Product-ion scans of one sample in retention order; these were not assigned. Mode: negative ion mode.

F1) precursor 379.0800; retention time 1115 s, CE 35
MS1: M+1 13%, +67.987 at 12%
161.0409 (34) 162.1010 (5) 179.0076 (11) 180.0486 (3) 217.0107 (8) 221.0948 (4) 262.8946 (5) 281.0287 (10) 341.1529 (100) 342.1164 (20) 343.1810 (16)

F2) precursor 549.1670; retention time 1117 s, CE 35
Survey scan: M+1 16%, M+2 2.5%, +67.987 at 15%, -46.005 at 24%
161.0101 (3) 341.0721 (13) 424.9779 (3) 442.8647 (9) 502.4991 (6) 503.1040 (100)

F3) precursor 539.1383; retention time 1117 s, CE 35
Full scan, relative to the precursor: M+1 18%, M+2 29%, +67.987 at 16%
161.0451 (17) 179.0820 (8) 220.9557 (5) 262.9367 (4) 280.8329 (14) 341.0381 (25) 342.0347 (15) 383.2298 (17) 384.2010 (5) 425.0341 (27) 425.9644 (7) 427.1012 (8) 442.3356 (5) 442.9570 (14) 443.9911 (13) 503.1995 (100) 504.2121 (50) 505.2151 (20)

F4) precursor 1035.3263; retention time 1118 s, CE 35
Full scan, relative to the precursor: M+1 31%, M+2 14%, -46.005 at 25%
369.1247 (100) 484.9194 (52) 531.2439 (39) 767.4476 (43) 873.3636 (37) 915.0083 (23) 975.3315 (43)

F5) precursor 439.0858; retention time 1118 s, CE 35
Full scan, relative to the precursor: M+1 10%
156.8612 (8) 161.1262 (81) 178.9610 (23) 225.2669 (10) 259.0438 (50) 277.0624 (26) 280.9198 (17) 302.8048 (18) 310.8059 (7) 328.3135 (13) 341.3796 (7) 375.2313 (11) 379.0462 (72) 385.1461 (9) 391.4501 (18) 392.9167 (15) 402.9594 (48) 421.0860 (100)

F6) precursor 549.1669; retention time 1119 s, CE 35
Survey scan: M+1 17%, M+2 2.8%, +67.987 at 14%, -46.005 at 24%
161.0154 (4) 281.0863 (2) 341.0042 (12) 369.1146 (7) 425.0119 (3) 442.9009 (10) 503.0688 (100)

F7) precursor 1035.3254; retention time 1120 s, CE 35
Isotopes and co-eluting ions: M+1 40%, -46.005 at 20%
350.8339 (3) 369.1485 (100) 503.3690 (5) 711.3669 (8) 753.0964 (10) 813.2689 (8) 873.2914 (21) 879.2664 (3) 915.1071 (22) 957.5820 (3) 975.2264 (27) 1017.4272 (16)

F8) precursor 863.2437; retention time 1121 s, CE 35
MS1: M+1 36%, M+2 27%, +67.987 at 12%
341.1350 (5) 383.0783 (3) 485.2844 (7) 502.8683 (8) 545.2053 (8) 587.2214 (9) 605.0888 (10) 665.0296 (17) 707.3099 (12) 749.2692 (10) 766.8879 (4) 827.2312 (100)

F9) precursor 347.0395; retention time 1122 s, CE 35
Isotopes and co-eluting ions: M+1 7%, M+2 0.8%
150.9800 (4) 193.0508 (4) 210.9714 (100)

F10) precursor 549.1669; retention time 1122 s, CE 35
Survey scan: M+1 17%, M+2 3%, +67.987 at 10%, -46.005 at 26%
161.0618 (3) 341.0012 (15) 369.1705 (21) 442.9965 (9) 502.5582 (16) 503.1852 (100)

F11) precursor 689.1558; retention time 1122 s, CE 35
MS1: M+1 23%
347.0583 (100)

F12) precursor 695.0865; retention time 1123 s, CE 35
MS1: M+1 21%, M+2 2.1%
329.0667 (3) 347.0716 (100) 427.0309 (51)

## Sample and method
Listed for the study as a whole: food metagenome, blank sample
MS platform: LTQ-FT (Thermo Fisher Scientific)
Sample: organism: food metagenome; food: Pork sausage Vienna
Data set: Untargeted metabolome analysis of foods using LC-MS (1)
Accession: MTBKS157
